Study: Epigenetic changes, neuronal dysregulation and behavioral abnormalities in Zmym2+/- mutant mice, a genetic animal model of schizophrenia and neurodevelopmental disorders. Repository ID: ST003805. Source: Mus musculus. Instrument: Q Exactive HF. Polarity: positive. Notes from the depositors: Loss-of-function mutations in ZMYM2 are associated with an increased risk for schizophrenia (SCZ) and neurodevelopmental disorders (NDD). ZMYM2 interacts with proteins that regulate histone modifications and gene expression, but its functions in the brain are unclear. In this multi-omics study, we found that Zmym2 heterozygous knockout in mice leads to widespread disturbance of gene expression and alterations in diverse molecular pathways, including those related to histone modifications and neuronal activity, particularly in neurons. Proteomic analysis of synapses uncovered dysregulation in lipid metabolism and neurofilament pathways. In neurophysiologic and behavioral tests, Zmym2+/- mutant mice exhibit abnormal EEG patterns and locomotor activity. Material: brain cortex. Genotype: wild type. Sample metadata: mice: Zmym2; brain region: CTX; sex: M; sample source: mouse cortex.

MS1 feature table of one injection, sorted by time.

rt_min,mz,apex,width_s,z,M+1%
5.59,125.071,5.4e5,1,-,-
5.59,700.528,5.1e5,3,1,45
5.59,137.046,3.5e6,6,-,-
5.59,114.067,5.5e5,2,-,-
5.59,123.056,4.4e5,2,-,-
5.60,746.571,2.7e6,3,1,47
5.60,742.540,1.1e6,3,1,47
5.60,204.087,6.2e5,5,1,8
5.60,158.027,5.0e5,2,-,-
5.60,244.079,5.5e5,5,1,10
5.61,268.104,1.0e6,9,-,-
5.61,136.062,2.3e6,1,-,-
5.61,674.512,3.0e5,3,1,41
5.62,716.523,1.2e6,3,1,44
5.62,123.056,4.8e5,1,-,-
5.62,198.186,1.5e6,6,-,-
5.62,144.982,1.4e6,2,-,-
5.63,124.087,9.7e5,5,-,-
5.64,152.057,4.6e5,12,-,-
5.64,137.059,2.7e5,1,-,-
5.65,704.560,6.7e5,3,1,50
5.65,344.228,5.8e5,5,-,-
5.65,141.001,3.1e5,27,-,-
5.65,114.067,6.7e5,4,-,-
5.65,123.056,5.2e5,3,-,-
5.65,690.507,3.2e5,4,1,48
5.66,144.982,1.6e6,2,-,-
5.66,118.065,3.5e5,7,-,-
5.67,100.076,1.9e6,7,-,-
5.67,125.071,1.1e6,2,-,-
5.67,137.059,5.6e5,4,1,6
5.68,198.186,1.7e6,3,-,-
5.68,186.222,6.1e5,5,-,-
5.68,360.362,5.5e5,4,1,27
5.68,778.539,2.7e5,3,1,41
5.70,242.284,1.7e6,3,1,17
5.70,198.186,1.7e6,2,-,-
5.70,124.087,1.2e6,4,-,-
5.70,100.076,2.0e6,3,-,-
5.70,123.056,5.4e5,2,-,-
